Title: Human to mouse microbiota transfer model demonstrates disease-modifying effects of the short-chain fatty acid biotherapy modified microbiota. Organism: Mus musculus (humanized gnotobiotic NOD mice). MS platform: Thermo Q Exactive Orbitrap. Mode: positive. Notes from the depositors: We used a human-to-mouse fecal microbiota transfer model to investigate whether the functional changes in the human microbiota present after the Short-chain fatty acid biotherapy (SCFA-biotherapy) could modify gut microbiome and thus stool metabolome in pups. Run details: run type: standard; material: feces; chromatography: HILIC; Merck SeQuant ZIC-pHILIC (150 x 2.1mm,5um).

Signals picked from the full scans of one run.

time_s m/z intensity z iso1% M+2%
448 123.067 6.6e5 - - -
448 121.053 6.5e5 - - -
448 103.054 6.5e5 - - -
448 121.048 6.2e5 - - -
448 151.097 5.0e5 - - -
448 142.098 4.9e5 - - -
448 114.066 4.4e5 - - -
448 145.097 4.3e5 - - -
448 138.109 3.9e5 - - -
448 125.071 3.5e5 - - -
448 138.077 3.5e5 - - -
448 149.082 3.4e5 - - -
448 113.071 3.3e5 - - -
448 127.087 2.9e5 - - -
448 143.082 2.9e5 - - -
448 100.039 2.6e5 - - -
448 340.328 2.6e5 - - -
448 212.129 2.0e5 - - -
448 204.088 1.9e5 - - -
448 166.108 1.4e5 - - -
448 239.106 1.1e5 - - -
448 114.055 1.0e5 - - -
449 88.076 2.5e5 - - -
449 110.060 1.6e5 - - -
449 384.221 1.5e5 - - -
450 248.103 2.2e5 - - -
450 100.112 2.1e5 - - -
450 343.204 1.5e5 - - -
450 238.144 1.2e5 - - -
450 210.113 9.8e4 - - -
451 132.081 6.6e5 - - -
451 407.220 5.5e5 1 36 -
451 173.071 3.2e5 - - -
451 115.054 1.9e5 - - -
451 195.066 1.1e5 - - -
452 145.076 3.1e5 - - -
452 415.201 1.1e5 - - -
452 204.139 1.1e5 - - -
452 199.170 1.0e5 - - -
453 243.073 5.9e5 - - -
453 138.102 2.6e5 - - -
453 117.057 2.6e5 - - -
453 170.060 2.5e5 - - -
454 206.120 2.3e5 - - -
454 139.089 1.8e5 - - -
454 204.094 1.8e5 - - -
454 145.085 1.5e5 - - -
454 187.079 1.2e5 - - -
456 129.066 3.2e5 - - -
456 121.084 1.9e5 - - -
456 343.154 1.4e5 - - -
456 212.075 1.3e5 - - -
456 357.283 1.2e5 - - -
456 462.851 1.1e5 - - -
456 116.107 9.0e4 - - -
457 121.029 1.9e5 - - -
457 343.307 1.7e5 - - -
457 334.874 1.5e5 - - -
457 236.073 1.1e5 - - -
458 174.056 3.1e5 - - -
458 138.113 1.4e5 - - -
458 172.170 1.4e5 - - -
458 348.257 1.2e5 - - -
458 187.096 1.2e5 - - -
458 174.076 9.6e4 - - -
459 183.102 1.8e5 - - -
459 682.520 1.3e5 - - -
459 143.071 1.3e5 - - -
459 144.977 1.1e5 - - -
459 332.187 1.0e5 - - -
460 121.040 5.4e5 - - -
460 253.113 2.8e5 - - -
460 300.707 2.4e5 - - -
460 340.204 1.7e5 - - -
460 204.088 1.5e5 - - -
461 121.081 6.0e5 - - -
461 136.062 2.8e5 - - -
461 138.111 2.3e5 - - -
461 288.093 1.2e5 - - -
461 205.108 1.0e5 - - -
461 358.894 9.8e4 - - -
461 204.083 9.4e4 - - -
462 121.032 1.6e5 - - -
462 294.207 1.3e5 - - -
463 138.102 2.7e5 - - -
464 121.101 2.0e5 - - -
464 139.089 1.6e5 - - -
464 302.565 1.6e5 - - -
464 195.066 1.3e5 - - -
464 424.025 1.1e5 - - -
464 120.056 1.1e5 - - -
465 253.924 1.6e5 - - -
465 319.896 1.5e5 - - -
465 402.016 9.3e4 - - -
466 203.184 5.7e5 - - -
466 290.885 1.6e5 - - -
466 327.098 1.1e5 - - -
466 183.066 1.0e5 - - -
466 134.060 9.5e4 - - -
466 105.954 9.4e4 - - -
467 93.070 2.2e5 - - -
467 150.055 1.6e5 - - -
467 138.106 1.4e5 - - -
467 350.182 1.1e5 - - -
468 121.050 5.0e5 - - -
468 220.170 4.7e5 - - -
468 340.316 1.7e5 - - -
468 261.087 1.4e5 - - -
468 340.043 1.1e5 - - -
468 360.157 9.1e4 - - -
469 223.072 2.2e5 - - -
469 206.045 2.2e5 - - -
469 348.774 2.2e5 - - -
469 139.073 1.1e5 - - -
469 229.155 1.0e5 - - -
469 353.207 9.1e4 - - -
470 106.086 5.9e5 - - -
470 209.103 2.5e5 - - -
470 212.075 1.4e5 - - -
470 163.051 1.4e5 - - -
470 315.947 1.2e5 - - -
470 227.139 1.1e5 - - -
471 156.064 3.3e5 - - -
471 312.893 1.0e5 - - -
472 230.175 9.2e4 - - -
473 138.102 2.0e5 - - -
473 148.040 1.4e5 - - -
474 124.040 4.8e5 - - -
474 114.055 3.5e5 - - -
474 170.082 3.4e5 - - -
474 245.054 2.4e5 - - -
474 204.033 9.6e4 - - -
474 166.108 9.0e4 - - -
475 220.134 1.8e5 - - -
475 226.129 9.1e4 - - -
475 187.096 9.0e4 - - -
476 121.053 3.6e5 - - -
476 100.039 1.6e5 - - -
476 453.410 1.6e5 - - -
476 147.113 1.2e5 - - -
477 214.048 1.7e5 - - -
478 392.288 1.5e5 - - -
478 264.160 1.1e5 - - -
478 132.965 1.1e5 - - -
479 229.059 3.0e5 - - -
479 88.076 2.5e5 - - -
479 116.107 1.1e5 - - -
480 350.182 9.2e4 - - -
481 207.077 4.2e5 - - -
481 317.113 1.2e5 - - -
481 169.086 1.1e5 - - -
481 214.181 1.0e5 - - -
482 340.328 1.2e5 - - -
483 139.076 1.0e5 - - -
483 148.040 9.7e4 - - -
484 203.107 1.2e5 - - -
484 198.040 1.1e5 - - -
484 170.141 9.2e4 - - -
485 415.102 1.7e5 - - -
486 103.050 5.1e5 - - -
486 232.170 2.4e5 - - -
486 174.113 2.3e5 - - -
486 138.081 1.5e5 - - -
486 141.066 1.2e5 - - -
486 146.926 9.4e4 - - -
486 226.181 9.1e4 - - -
487 301.068 1.3e5 - - -
487 207.041 1.3e5 - - -
487 172.170 1.1e5 - - -
488 138.055 5.2e5 - - -
488 121.083 3.1e5 - - -
488 157.086 2.3e5 - - -
488 212.137 1.5e5 - - -
489 421.110 1.7e5 - - -
490 227.199 1.3e5 - - -
490 178.050 1.2e5 - - -
490 212.068 1.2e5 - - -
490 129.102 1.0e5 - - -
490 205.061 9.2e4 - - -
490 195.077 9.0e4 - - -
491 340.328 2.6e5 - - -
491 138.074 2.2e5 - - -
491 232.155 2.0e5 - - -
491 227.213 1.2e5 - - -
492 187.145 1.0e5 - - -
493 265.112 9.8e4 - - -
493 616.427 9.1e4 - - -
493 310.201 9.1e4 - - -
493 212.075 2.1e5 - - -
493 453.278 1.6e5 - - -
493 340.204 1.4e5 - - -
494 155.107 1.2e5 - - -
494 238.181 9.2e4 - - -
496 220.109 2.2e5 - - -
496 212.129 1.8e5 - - -
496 218.139 1.5e5 - - -
496 96.957 1.2e5 - - -
496 498.342 1.1e5 - - -
496 357.283 1.0e5 - - -
497 287.952 2.8e5 - - -
497 102.091 2.7e5 - - -
497 202.098 2.0e5 - - -
497 242.090 1.2e5 - - -
497 139.089 9.5e4 - - -
497 778.831 9.0e4 - - -
498 100.112 2.8e5 - - -
498 215.114 2.3e5 - - -
499 226.905 1.3e5 - - -
499 261.121 1.2e5 - - -
499 261.090 1.1e5 - - -
499 191.082 1.1e5 - - -
499 454.382 9.3e4 - - -
500 144.175 1.6e5 - - -
500 542.858 1.2e5 - - -
500 219.175 1.1e5 - - -
500 190.050 1.0e5 - - -
501 246.996 1.6e5 - - -
501 180.103 1.2e5 - - -
501 304.249 1.1e5 - - -
501 259.167 9.2e4 - - -
502 204.123 9.2e4 - - -
502 104.067 9.0e4 - - -
503 164.092 6.0e5 - - -
503 150.057 5.9e5 - - -
503 121.050 2.8e5 - - -
503 121.076 2.4e5 - - -
503 340.191 2.0e5 - - -
503 212.062 1.7e5 - - -
503 121.082 1.7e5 - - -
503 340.340 1.4e5 - - -
503 123.067 1.1e5 - - -
503 182.154 1.0e5 - - -
503 208.939 9.6e4 - - -
504 150.094 3.4e5 - - -
504 225.014 1.7e5 - - -
504 150.032 1.3e5 - - -
504 358.895 9.9e4 - - -
504 139.089 9.7e4 - - -
505 146.081 3.1e5 - - -
505 135.054 1.1e5 - - -
505 348.257 1.1e5 - - -
505 224.186 1.0e5 - - -
505 174.161 1.0e5 - - -
505 173.129 1.0e5 - - -
505 128.082 1.0e5 - - -
506 332.186 9.2e4 - - -
507 453.410 1.5e5 - - -
507 376.244 1.5e5 - - -
507 174.055 9.0e4 - - -
508 186.075 1.4e5 - - -
508 679.573 1.1e5 - - -
509 238.144 1.3e5 - - -
509 240.981 1.2e5 - - -
509 240.132 9.6e4 - - -
510 193.096 2.7e5 - - -
510 150.061 1.7e5 - - -
510 340.328 1.4e5 - - -
510 178.981 1.2e5 - - -
510 236.181 1.1e5 - - -
510 209.069 9.3e4 - - -
510 393.312 9.3e4 - - -
511 235.081 3.6e5 - - -
511 314.281 2.4e5 - - -
511 282.192 1.4e5 - - -
511 172.973 1.3e5 - - -
511 454.849 1.1e5 - - -
511 187.108 1.1e5 - - -
511 186.113 1.0e5 - - -
512 257.150 3.5e5 - - -
512 236.073 2.3e5 - - -
512 126.055 1.3e5 - - -
512 384.221 1.0e5 - - -
512 150.039 9.9e4 - - -
513 212.129 2.2e5 - - -
513 188.034 2.1e5 - - -
513 121.056 1.9e5 - - -
513 453.278 1.6e5 - - -
513 702.496 1.5e5 - - -
513 413.791 1.2e5 - - -
513 396.219 1.0e5 - - -
513 147.113 1.0e5 - - -
513 106.086 9.3e4 - - -
514 231.135 1.2e5 - - -
514 86.060 1.0e5 - - -
514 107.967 9.8e4 - - -
514 320.295 9.8e4 - - -
514 226.107 9.1e4 - - -
515 171.121 1.1e5 - - -
515 125.071 1.1e5 - - -
515 125.108 9.9e4 - - -
515 210.077 5.2e5 - - -
515 401.248 1.4e5 - - -
515 120.066 1.2e5 - - -
516 166.975 1.4e5 - - -
517 304.249 1.1e5 - - -
517 210.113 1.1e5 - - -
517 215.176 1.0e5 - - -
517 195.088 9.2e4 - - -
517 265.112 9.1e4 - - -
517 353.207 9.1e4 - - -
518 268.105 4.5e5 - - -
518 154.087 1.5e5 - - -
518 208.134 9.6e4 - - -
519 134.027 3.6e5 - - -
519 184.097 1.4e5 - - -
519 226.180 1.1e5 - - -
519 203.092 9.1e4 - - -
520 89.071 2.6e5 - - -
520 246.115 1.2e5 - - -
520 175.082 1.1e5 - - -
521 250.892 2.9e5 - - -
521 142.117 2.4e5 - - -
521 202.108 2.1e5 - - -
522 212.033 2.1e5 - - -
522 285.106 2.0e5 - - -
523 227.199 1.3e5 - - -
523 302.566 1.2e5 - - -
523 402.016 1.1e5 - - -
524 263.124 2.9e5 - - -
524 291.110 1.5e5 - - -
524 343.154 1.3e5 - - -
524 140.071 1.0e5 - - -
525 158.097 1.2e5 - - -
526 100.112 4.2e5 - - -
526 334.873 1.2e5 - - -
527 307.213 1.3e5 - - -
527 212.135 1.3e5 - - -
528 340.192 2.7e5 - - -
528 212.062 2.5e5 - - -
528 184.921 2.4e5 - - -
528 340.294 1.6e5 - - -
528 179.118 1.5e5 - - -
528 130.143 1.3e5 - - -
528 121.077 1.3e5 - - -
528 227.139 1.2e5 - - -
528 542.858 1.2e5 - - -
528 238.181 9.7e4 - - -
528 393.313 9.0e4 - - -
529 121.055 1.5e5 - - -
529 476.329 1.2e5 - - -
529 312.893 1.2e5 - - -
530 128.071 2.9e5 - - -
530 292.877 1.4e5 - - -
530 85.064 1.4e5 - - -
530 732.801 1.0e5 - - -
530 143.082 1.0e5 - - -
531 203.107 1.3e5 - - -
531 137.071 9.3e4 - - -
532 191.112 9.7e4 - - -
532 211.181 9.4e4 - - -
533 362.023 1.7e5 - - -
533 353.207 9.7e4 - - -
533 174.055 9.0e4 - - -
534 212.112 1.9e5 - - -
534 340.316 1.8e5 - - -
534 212.123 1.7e5 - - -
534 130.173 9.3e4 - - -
535 296.052 2.0e5 - - -
535 205.086 9.1e4 - - -
535 486.836 9.1e4 - - -
537 143.071 2.2e5 - - -
537 453.410 1.5e5 - - -
537 154.050 1.4e5 - - -
537 138.086 9.7e4 - - -
537 155.068 9.6e4 - - -
538 219.175 1.1e5 - - -
538 164.079 1.0e5 - - -
539 186.124 2.8e5 - - -
539 340.179 9.5e4 - - -
539 613.418 9.4e4 - - -
540 166.108 1.0e5 - - -
541 121.055 1.1e5 - - -
541 732.801 9.9e4 - - -
541 389.813 9.4e4 - - -
542 424.865 1.9e5 - - -
542 340.719 1.2e5 - - -
542 442.902 1.0e5 - - -
542 124.040 9.8e4 - - -
543 342.266 1.5e5 - - -
543 227.199 1.3e5 - - -
543 356.857 1.2e5 - - -
543 302.565 1.1e5 - - -
543 352.877 1.1e5 - - -
543 480.855 9.7e4 - - -
543 212.176 9.2e4 - - -
544 158.118 3.1e5 - - -
544 88.076 2.7e5 - - -
544 212.057 2.0e5 - - -
544 151.116 1.5e5 - - -
544 340.316 1.2e5 - - -
544 124.087 8.9e4 - - -
545 778.831 1.2e5 - - -
545 132.066 1.1e5 - - -
545 118.050 9.6e4 - - -
546 564.837 1.3e5 - - -
546 648.820 1.1e5 - - -
546 106.086 1.0e5 - - -
547 175.072 2.6e5 - - -
547 226.905 1.3e5 - - -
547 132.102 1.3e5 - - -
